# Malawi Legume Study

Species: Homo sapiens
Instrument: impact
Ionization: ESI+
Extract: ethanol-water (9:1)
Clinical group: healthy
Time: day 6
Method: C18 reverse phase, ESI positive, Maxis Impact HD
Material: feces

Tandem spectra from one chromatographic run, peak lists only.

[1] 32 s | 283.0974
220.048|1.000
202.039|0.569
184.027|0.270
182.080|0.249
283.096|0.153
203.031|0.089
204.041|0.085
185.072|0.081
174.035|0.078
115.084|0.066
150.062|0.062
185.032|0.061
156.031|0.055
137.139|0.044
237.041|0.041
204.022|0.040
216.061|0.039
238.916|0.039
183.077|0.036
194.035|0.036
102.970|0.033
114.099|0.033

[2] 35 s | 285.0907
285.095|1.000
154.032|0.309
239.085|0.222
202.038|0.186
136.022|0.099
184.044|0.099
153.130|0.089
181.097|0.089
186.042|0.085
112.989|0.072
149.062|0.070
197.076|0.068
248.018|0.068
169.087|0.060
94.975|0.058
142.029|0.056
164.023|0.056
196.038|0.056
216.140|0.056
241.048|0.056
147.071|0.053
154.126|0.053

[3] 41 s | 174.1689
156.140|1.000
174.168|0.268
150.013|0.164
157.144|0.118
114.095|0.114
122.020|0.071
142.037|0.054
158.139|0.051
130.062|0.048
85.067|0.043
149.035|0.041
100.078|0.038
116.068|0.037
150.979|0.035
86.070|0.033
153.959|0.033
153.171|0.032
90.116|0.029
95.083|0.027
139.040|0.025

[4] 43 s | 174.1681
156.139|1.000
150.013|0.256
174.170|0.244
157.144|0.142
85.064|0.127
151.039|0.084
171.035|0.054
104.011|0.053
102.093|0.045
114.088|0.045
133.110|0.045
89.098|0.043
122.015|0.035
169.949|0.033
86.972|0.030

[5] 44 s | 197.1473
112.087|1.000
95.060|0.792
197.146|0.505
178.129|0.090
83.062|0.073
179.131|0.071
152.143|0.069
172.978|0.067
113.090|0.061
172.033|0.059
121.062|0.054
167.982|0.054
97.074|0.052
151.058|0.048
96.063|0.044
125.101|0.044
131.951|0.042
166.974|0.038
95.124|0.034

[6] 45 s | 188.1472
145.133|1.000
128.107|0.698
131.117|0.426
86.096|0.290
188.147|0.253
114.090|0.207
181.951|0.161
146.137|0.150
169.132|0.132
137.032|0.081
129.112|0.073
159.967|0.073
141.960|0.071
117.024|0.069
147.139|0.065
149.015|0.065
114.969|0.063
160.060|0.063
159.008|0.061
163.941|0.054
131.084|0.050
151.988|0.050

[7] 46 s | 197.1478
95.060|1.000
112.087|0.990
197.147|0.615
178.135|0.279
174.977|0.117
102.092|0.082
113.095|0.080
154.943|0.066
127.979|0.059
84.954|0.055
178.113|0.055
169.984|0.053
113.078|0.050
137.013|0.043
172.984|0.043
96.059|0.041
156.966|0.041

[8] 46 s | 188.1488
145.133|1.000
128.107|0.819
86.095|0.460
188.146|0.246
129.107|0.212
169.134|0.112
131.118|0.101
163.940|0.081
146.133|0.078
146.112|0.063
86.058|0.056
181.947|0.050
84.957|0.049
102.969|0.045
88.100|0.043
114.089|0.043
139.034|0.043
127.124|0.037
147.114|0.037
167.981|0.037
169.002|0.033
115.088|0.030

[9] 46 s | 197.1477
112.087|1.000
95.060|0.859
197.145|0.403
178.136|0.308
85.063|0.110
96.065|0.097
115.850|0.072
176.014|0.065
187.044|0.063
154.970|0.057
179.073|0.053
104.985|0.051
182.048|0.051
91.052|0.046
179.017|0.046
83.060|0.042
118.995|0.042
128.989|0.042
174.971|0.042
176.973|0.040

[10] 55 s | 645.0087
472.478|1.000
464.323|0.943
550.444|0.943
591.244|0.943
449.942|0.914
429.037|0.885
482.893|0.885
129.102|0.857
594.524|0.857
406.770|0.829
620.253|0.829
397.825|0.800
434.057|0.800
543.062|0.771
442.309|0.743
425.435|0.686
480.861|0.657
248.929|0.571
414.207|0.571
514.175|0.571
481.047|0.543
484.058|0.543

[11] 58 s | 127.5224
116.965|1.000
86.985|0.633
87.096|0.533

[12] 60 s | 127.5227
105.069|1.000
114.975|0.972
124.038|0.944
81.072|0.694

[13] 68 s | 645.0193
645.018|1.000
622.019|0.577
548.306|0.322
638.902|0.305
642.879|0.280
481.854|0.263
185.780|0.254
525.928|0.254
324.043|0.246
626.330|0.246
483.434|0.237
337.907|0.229
524.757|0.229
527.479|0.229
316.066|0.220
403.958|0.220
510.986|0.212
600.551|0.212
641.484|0.212
298.959|0.195
396.854|0.195
608.739|0.187

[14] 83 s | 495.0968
361.060|1.000
245.033|0.530
362.064|0.202
343.049|0.157
183.034|0.136
384.074|0.136
227.022|0.130
201.045|0.115
246.040|0.099
140.077|0.088
192.001|0.078
165.022|0.074
187.031|0.067
209.011|0.062
197.005|0.057
360.087|0.056
360.929|0.054
162.061|0.051
253.100|0.047
326.920|0.047
362.985|0.047
334.021|0.045

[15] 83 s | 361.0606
361.060|1.000
165.021|0.190
107.047|0.152
245.034|0.138
108.047|0.095
197.017|0.095
242.988|0.092
188.965|0.089
317.176|0.087
283.016|0.084
341.022|0.081
210.971|0.079
215.095|0.079
359.016|0.079
339.006|0.076
151.006|0.073
163.076|0.073
184.036|0.073
123.118|0.070
328.057|0.070
149.003|0.068
211.010|0.068

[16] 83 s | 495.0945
361.061|1.000
245.035|0.434
362.057|0.154
201.043|0.144
165.022|0.136
191.008|0.103
227.022|0.089
183.030|0.083
313.206|0.081
343.054|0.080
363.070|0.061
366.379|0.058
384.088|0.058
147.016|0.056
438.850|0.056
330.924|0.050
147.046|0.049
200.923|0.049
214.032|0.049
247.025|0.049
305.010|0.049
219.041|0.047

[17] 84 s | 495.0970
361.058|1.000
245.033|0.369
227.023|0.112
362.065|0.091
183.035|0.082
147.012|0.072
343.042|0.065
209.014|0.054
363.071|0.041
264.048|0.039
201.045|0.037
191.001|0.036
246.040|0.035
219.059|0.033
366.014|0.031
123.114|0.030
341.052|0.030
186.014|0.029
152.049|0.027
149.988|0.026
263.234|0.026
455.989|0.026

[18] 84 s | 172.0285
107.048|1.000
112.039|0.114
109.063|0.105
148.977|0.098
162.006|0.092
149.043|0.079
152.950|0.079
122.021|0.076
125.984|0.076
150.050|0.076
151.004|0.073
143.995|0.070
150.008|0.070
165.029|0.057
88.038|0.054

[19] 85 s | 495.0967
361.060|1.000
245.034|0.682
227.022|0.243
362.060|0.208
343.044|0.166
165.021|0.138
209.011|0.131
147.013|0.088
263.031|0.069
374.855|0.067
493.179|0.067
241.021|0.065
361.006|0.064
385.090|0.060
183.031|0.056
250.094|0.056
364.094|0.056
99.047|0.052
107.049|0.052
245.997|0.052
345.205|0.050
157.015|0.049

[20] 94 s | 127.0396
127.041|1.000
84.958|0.525
102.973|0.239
84.045|0.064

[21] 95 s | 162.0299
134.060|1.000
144.047|0.452
97.992|0.366
138.051|0.333
116.048|0.312
150.027|0.312
74.954|0.280
128.021|0.280
152.059|0.280
151.025|0.269
139.980|0.226
160.112|0.226

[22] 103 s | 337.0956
206.115|1.000
132.047|0.780
304.966|0.640
251.898|0.620
269.135|0.600
151.022|0.560
313.205|0.560
252.114|0.540
330.871|0.540
331.174|0.540
331.208|0.540
215.068|0.520
226.907|0.520
252.936|0.500
296.004|0.480
198.986|0.460
256.991|0.460
276.882|0.460
189.101|0.440
307.148|0.420
100.076|0.380
255.085|0.380

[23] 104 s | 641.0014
641.005|1.000
513.347|0.513
235.008|0.436
602.029|0.436
362.946|0.423
366.856|0.423
398.216|0.423
525.317|0.410
290.970|0.397
497.016|0.385
557.905|0.372
439.884|0.346
469.038|0.346
489.940|0.346
560.513|0.346
523.551|0.321
245.934|0.308
389.784|0.308
395.296|0.308
494.914|0.308
570.916|0.308
544.628|0.295

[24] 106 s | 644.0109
644.007|1.000
641.005|0.179
184.986|0.086
641.497|0.079
431.056|0.073
573.852|0.064
604.435|0.062
416.956|0.057
422.837|0.057
495.704|0.057
527.254|0.057
307.008|0.055
533.901|0.055
548.347|0.055
538.010|0.053
388.918|0.051
525.855|0.051
392.670|0.049
512.552|0.049
614.043|0.049
487.026|0.044
338.883|0.042

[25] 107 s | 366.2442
236.128|1.000
137.059|0.393
339.218|0.328
291.885|0.293
129.097|0.229
222.049|0.229
236.202|0.214
156.012|0.200
233.880|0.200
338.976|0.200
337.189|0.193
344.071|0.193
110.070|0.186
256.031|0.186
261.908|0.186
349.228|0.186
260.237|0.179
327.903|0.179
200.035|0.171
311.873|0.171
132.928|0.164
303.134|0.164

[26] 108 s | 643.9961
641.001|1.000
383.948|0.778
622.047|0.667
256.797|0.578
386.928|0.556
188.918|0.533
435.919|0.533
494.034|0.533
553.865|0.533
582.279|0.533
603.858|0.533
239.979|0.489
267.934|0.467
506.385|0.467
247.974|0.444
251.073|0.444
521.475|0.444
531.935|0.444
637.038|0.422
450.843|0.400
518.005|0.400
600.927|0.400

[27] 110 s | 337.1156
234.125|1.000
206.113|0.932
214.054|0.780
293.141|0.627
114.975|0.576
195.014|0.576
284.078|0.542
268.992|0.508
314.911|0.491
304.034|0.458
121.060|0.441
276.997|0.441
293.054|0.424
312.661|0.424
206.020|0.407
247.080|0.390
134.899|0.373
156.010|0.373
215.988|0.373
259.990|0.373
210.109|0.356
208.066|0.322

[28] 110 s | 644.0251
641.012|1.000
436.458|0.639
508.361|0.639
430.800|0.606
518.986|0.557
337.224|0.541
153.092|0.524
602.007|0.475
603.011|0.459
622.021|0.459
276.094|0.442
240.929|0.410
530.607|0.410
438.861|0.393
442.950|0.393
142.089|0.377
350.046|0.377
637.300|0.377
641.509|0.377
218.971|0.360
245.975|0.360
446.270|0.344

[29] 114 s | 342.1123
342.112|1.000
198.024|0.336
162.069|0.126
331.226|0.122
299.126|0.120
163.076|0.116
134.062|0.099
339.686|0.090
225.021|0.075
205.091|0.071
336.945|0.069
109.074|0.066
294.274|0.062
298.047|0.062
217.014|0.060
323.117|0.060
93.031|0.058
183.033|0.058
200.032|0.058
112.150|0.056
240.907|0.056
335.995|0.056

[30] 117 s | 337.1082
337.104|1.000
206.120|0.127
319.209|0.077
139.862|0.045
335.162|0.039
191.034|0.038
294.048|0.038
318.892|0.037
140.039|0.034
293.957|0.034
124.991|0.033
248.961|0.033
299.880|0.032
320.201|0.032
175.023|0.030
206.062|0.030
292.895|0.030
328.926|0.030
152.063|0.029
222.051|0.029
321.052|0.029
331.211|0.029

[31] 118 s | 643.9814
641.001|1.000
322.767|0.731
465.837|0.673
517.954|0.635
351.903|0.596
499.113|0.596
312.912|0.577
394.899|0.577
478.008|0.577
588.464|0.539
202.057|0.519
526.479|0.500
443.123|0.481
282.130|0.461
305.967|0.461
540.012|0.461
568.029|0.461
381.884|0.442
431.367|0.442
519.424|0.442
231.915|0.423
313.080|0.423

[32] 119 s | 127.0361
84.960|1.000
127.038|0.776
102.968|0.265
115.027|0.100
110.055|0.065
120.980|0.062
104.965|0.059

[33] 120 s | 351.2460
206.119|1.000
351.249|0.758
207.120|0.208
128.105|0.106
348.981|0.093
292.905|0.091
332.696|0.091
299.987|0.086
334.127|0.084
107.049|0.079
302.985|0.077
349.185|0.072
184.140|0.070
308.721|0.066
224.175|0.063
317.014|0.063
322.026|0.063
222.033|0.057
303.178|0.057
129.108|0.054
229.876|0.054
258.062|0.054

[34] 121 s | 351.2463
206.119|1.000
351.246|0.266
207.122|0.144
107.048|0.081
112.113|0.070
332.236|0.066
128.109|0.058
185.168|0.049
277.100|0.048
302.976|0.044
151.053|0.042
185.147|0.040
127.043|0.038
290.961|0.037
291.114|0.037
86.058|0.033
236.056|0.033
208.814|0.032
154.939|0.030
327.005|0.030
197.088|0.029
205.068|0.029

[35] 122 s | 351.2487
206.118|1.000
351.249|0.422
208.127|0.096
207.121|0.064
349.070|0.057
128.103|0.054
149.059|0.054
339.009|0.049
237.063|0.044
263.055|0.044
291.164|0.038
97.098|0.037
147.112|0.037
311.029|0.037
205.013|0.036
324.388|0.036
261.022|0.033
289.146|0.033
291.243|0.033
207.089|0.032
331.110|0.032
349.163|0.032

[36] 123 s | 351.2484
206.118|1.000
351.246|0.330
207.119|0.258
128.106|0.108
121.063|0.100
349.156|0.085
107.048|0.084
332.238|0.066
149.055|0.057
129.105|0.053
302.135|0.049
334.219|0.049
128.073|0.048
304.137|0.048
205.134|0.046
240.928|0.044
268.003|0.044
202.189|0.043
303.184|0.043
333.215|0.043
220.028|0.041
185.139|0.039

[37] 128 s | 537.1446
371.081|1.000
241.039|0.952
223.027|0.415
372.084|0.240
389.091|0.228
259.049|0.210
205.018|0.155
390.098|0.063
242.042|0.060
197.048|0.059
224.031|0.058
215.059|0.045
264.054|0.036
132.994|0.030
373.083|0.027
177.021|0.023
243.039|0.023
159.010|0.023
151.006|0.021
187.029|0.021
391.119|0.021

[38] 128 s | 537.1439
371.079|1.000
241.039|0.772
223.028|0.520
389.091|0.316
259.049|0.204
205.018|0.196
372.087|0.162
242.042|0.127
390.094|0.068
224.032|0.067
197.051|0.058
161.029|0.034
243.044|0.034
179.038|0.031
132.995|0.027
373.089|0.026
260.052|0.025
215.059|0.023
169.014|0.020
213.046|0.020

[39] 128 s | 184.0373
184.035|1.000
107.049|0.159
131.977|0.096
169.018|0.092
151.005|0.089
159.966|0.086
132.965|0.068
124.994|0.065
179.035|0.056
137.964|0.054
93.072|0.052
98.972|0.045
97.975|0.044
121.055|0.044
149.985|0.038
178.016|0.038
160.905|0.037
123.077|0.035
163.976|0.031

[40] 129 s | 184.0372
184.035|1.000
107.051|0.157
149.059|0.132
121.064|0.125
161.027|0.052
171.031|0.050
121.098|0.045
141.963|0.045
166.057|0.045
148.954|0.044
98.985|0.038
103.053|0.035
179.037|0.033
179.003|0.031
151.009|0.029
165.037|0.029
161.975|0.027
87.099|0.023

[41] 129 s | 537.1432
371.080|1.000
241.039|0.879
223.028|0.448
389.091|0.283
372.082|0.227
259.050|0.178
205.018|0.115
242.041|0.076
390.093|0.059
224.032|0.037
132.996|0.032
151.008|0.029
161.028|0.028
197.050|0.023
373.088|0.022
169.018|0.022
195.034|0.021
213.045|0.021
215.059|0.020

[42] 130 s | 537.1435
371.081|1.000
241.039|0.868
223.029|0.438
389.090|0.259
372.085|0.222
259.049|0.197
205.017|0.159
242.042|0.114
224.031|0.053
215.057|0.039
390.094|0.039
373.085|0.038
197.051|0.034
260.052|0.024
132.996|0.023
161.029|0.023
151.006|0.021

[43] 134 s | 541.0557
271.032|1.000
156.011|0.281
272.039|0.162
273.024|0.153
363.008|0.081
145.034|0.063
158.003|0.057
290.015|0.056
364.013|0.050
455.505|0.050
438.468|0.048
417.974|0.047
420.072|0.046
249.017|0.044
393.992|0.044
448.038|0.042
450.027|0.042
505.118|0.042
331.235|0.040
343.050|0.040
177.016|0.039
177.970|0.037

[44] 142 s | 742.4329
495.294|1.000
496.301|0.696
466.274|0.159
404.969|0.136
497.314|0.105
374.040|0.094
497.062|0.094
412.007|0.091
664.663|0.091
381.954|0.088
407.215|0.088
459.261|0.088
521.118|0.085
311.127|0.082
578.119|0.082
269.939|0.080
381.059|0.077
549.079|0.077
610.651|0.077
229.199|0.074
518.280|0.074
548.043|0.074

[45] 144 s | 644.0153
644.009|1.000
223.034|0.107
316.026|0.102
387.407|0.099
475.102|0.094
619.964|0.091
303.171|0.086
322.127|0.080
371.061|0.075
423.427|0.075
268.894|0.072
332.170|0.072
563.609|0.072
160.985|0.067
418.960|0.067
306.105|0.064
425.984|0.064
477.694|0.064
507.935|0.064
549.148|0.064
609.201|0.064
641.015|0.064

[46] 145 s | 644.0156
644.010|1.000
191.025|0.151
495.290|0.148
602.026|0.120
624.313|0.120
146.165|0.108
289.956|0.105
474.169|0.105
601.197|0.102
298.034|0.099
594.825|0.096
186.055|0.089
223.027|0.086
317.097|0.086
263.951|0.083
337.004|0.083
347.122|0.080
575.133|0.080
605.214|0.080
241.054|0.077
550.729|0.074
613.980|0.074

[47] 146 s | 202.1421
202.140|1.000
125.086|0.338
126.092|0.236
86.097|0.220
194.104|0.197
166.089|0.184
180.091|0.171
183.143|0.154
160.078|0.138
196.115|0.138
110.058|0.134
187.119|0.131
124.083|0.128
140.098|0.128
163.079|0.118
111.066|0.111
178.112|0.108
177.046|0.095
136.984|0.092
181.098|0.092
125.055|0.089
161.065|0.089

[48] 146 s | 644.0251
467.477|1.000
435.892|0.886
181.088|0.864
301.373|0.864
396.303|0.818
534.303|0.773
609.056|0.773
349.104|0.727
135.008|0.705
521.228|0.705
352.142|0.682
299.193|0.659
472.423|0.659
586.956|0.659
333.046|0.637
465.477|0.637
538.671|0.637
598.149|0.637
621.847|0.637
284.040|0.614
540.009|0.614
581.432|0.614

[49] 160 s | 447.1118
329.068|1.000
229.038|0.397
330.074|0.279
311.063|0.164
211.029|0.135
193.018|0.114
331.078|0.056
230.044|0.053
151.006|0.047
352.086|0.042
252.035|0.041
169.016|0.040
181.027|0.034
247.049|0.034
428.179|0.034
131.018|0.032
329.022|0.030
329.002|0.026
202.025|0.025
283.142|0.025
267.047|0.024
314.054|0.024

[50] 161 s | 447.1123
329.069|1.000
229.039|0.310
330.074|0.242
211.029|0.125
311.058|0.118
193.016|0.057
347.085|0.050
230.039|0.041
352.094|0.040
348.083|0.039
181.022|0.036
187.030|0.036
331.073|0.036
445.239|0.034
299.788|0.029
316.672|0.029
173.888|0.026
201.099|0.026
303.161|0.026
247.046|0.025
354.066|0.025
421.832|0.025

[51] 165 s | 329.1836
329.184|1.000
109.132|0.070
267.018|0.065
157.081|0.060
270.069|0.057
199.046|0.053
234.860|0.052
231.020|0.050
177.138|0.045
307.006|0.043
93.064|0.042
223.120|0.040
309.950|0.040
321.985|0.040
301.177|0.037
237.090|0.035
283.098|0.035
304.936|0.033
325.085|0.033
195.116|0.032
250.027|0.032
277.085|0.032

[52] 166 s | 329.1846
329.185|1.000
256.079|0.092
303.975|0.087
306.083|0.085
140.072|0.082
249.126|0.082
273.999|0.082
323.043|0.082
124.084|0.080
191.050|0.080
144.091|0.073
255.062|0.073
248.113|0.070
278.137|0.065
209.082|0.063
227.078|0.063
258.056|0.061
279.130|0.061
172.934|0.058
263.912|0.058
269.066|0.058
177.004|0.056

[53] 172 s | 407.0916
407.093|1.000
130.065|0.997
405.056|0.379
268.050|0.327
206.051|0.304
317.073|0.258
232.034|0.225
238.041|0.216
251.041|0.150
315.061|0.150
328.012|0.137
250.037|0.124
257.082|0.124
131.053|0.118
167.091|0.118
130.091|0.111
208.035|0.098
216.011|0.095
214.022|0.091
333.064|0.091
397.174|0.091
131.071|0.088

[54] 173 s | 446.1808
407.094|1.000
405.053|0.967
268.049|0.512
130.063|0.388
317.069|0.311
303.180|0.297
291.095|0.282
406.060|0.277
188.039|0.263
206.044|0.239
430.119|0.239
408.093|0.234
405.007|0.230
214.013|0.220
170.022|0.215
292.995|0.210
360.156|0.191
180.105|0.182
231.141|0.182
303.155|0.177
201.073|0.172
330.254|0.172

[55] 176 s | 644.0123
644.013|1.000
582.903|0.128
199.995|0.125
340.328|0.118
561.955|0.118
179.023|0.108
530.571|0.108
455.090|0.105
321.103|0.102
258.074|0.095
503.772|0.095
524.730|0.095
534.749|0.095
523.422|0.092
288.062|0.085
547.306|0.085
254.075|0.082
390.992|0.082
509.940|0.082
545.187|0.082
622.018|0.079
624.150|0.079

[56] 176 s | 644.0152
644.011|1.000
269.225|0.119
553.602|0.116
351.193|0.105
331.220|0.097
148.047|0.094
602.029|0.094
608.886|0.094
415.393|0.092
622.029|0.092
334.139|0.089
641.016|0.089
231.988|0.084
448.051|0.084
360.110|0.078
365.969|0.078
623.064|0.078
602.953|0.076
462.126|0.073
550.219|0.073
328.956|0.070
356.076|0.070

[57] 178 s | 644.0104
644.012|1.000
340.140|0.110
311.700|0.092
323.148|0.081
605.276|0.081
641.011|0.081
276.975|0.075
509.090|0.075
392.195|0.071
446.483|0.071
358.013|0.069
359.664|0.069
405.152|0.069
602.038|0.069
444.288|0.067
474.555|0.067
556.192|0.065
584.232|0.065
335.135|0.058
365.126|0.058
511.116|0.058
373.999|0.056

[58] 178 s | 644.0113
644.009|1.000
641.000|0.124
622.021|0.115
187.060|0.096
362.443|0.073
207.026|0.059
460.022|0.059
271.130|0.055
528.072|0.055
567.554|0.055
641.526|0.055
520.584|0.053
288.933|0.052
301.131|0.052
507.224|0.052
611.030|0.052
622.214|0.052
368.156|0.050
552.049|0.050
270.149|0.048
424.045|0.048
458.968|0.048

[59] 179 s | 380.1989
303.172|1.000
180.101|0.736
304.179|0.157
181.109|0.144
371.694|0.073
120.080|0.057
228.012|0.055
145.062|0.054
179.854|0.051
124.076|0.049
378.184|0.048
126.982|0.046
157.076|0.046
179.080|0.046
332.215|0.045
339.222|0.040
338.951|0.039
352.961|0.039
267.791|0.037
279.174|0.037
303.031|0.037
310.912|0.037

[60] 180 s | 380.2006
303.170|1.000
180.101|0.703
124.074|0.228
304.172|0.165
138.089|0.051
300.057|0.047
238.063|0.042
286.145|0.041
179.006|0.036
359.247|0.036
361.129|0.036
340.154|0.035
345.003|0.035
119.078|0.033
172.070|0.030
290.980|0.030
298.179|0.030
376.443|0.030
175.090|0.029
221.072|0.029
212.114|0.028
235.039|0.028

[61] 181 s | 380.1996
180.102|1.000
303.171|0.502
181.106|0.186
124.074|0.152
304.170|0.113
125.074|0.055
180.031|0.054
274.984|0.049
195.111|0.048
278.133|0.048
380.202|0.045
120.081|0.041
277.100|0.040
362.223|0.040
295.206|0.039
365.023|0.037
147.043|0.036
276.047|0.036
262.097|0.035
305.182|0.035
313.181|0.035
339.884|0.035

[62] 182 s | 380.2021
180.103|1.000
303.173|0.500
124.077|0.141
181.105|0.131
304.180|0.082
136.109|0.079
138.091|0.072
346.375|0.066
331.213|0.052
277.074|0.048
305.173|0.047
313.202|0.043
316.158|0.043
361.079|0.043
222.137|0.042
171.078|0.041
277.094|0.041
125.073|0.040
250.011|0.040
342.030|0.038
256.283|0.037
158.069|0.036

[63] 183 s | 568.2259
411.220|1.000
429.232|0.434
545.210|0.385
393.206|0.325
563.222|0.325
447.242|0.207
465.247|0.158
546.210|0.144
412.224|0.121
563.174|0.093
213.049|0.084
379.067|0.084
151.984|0.081
509.200|0.081
341.862|0.079
527.197|0.074
545.130|0.074
495.198|0.072
412.307|0.070
423.210|0.070
426.139|0.070
547.208|0.070
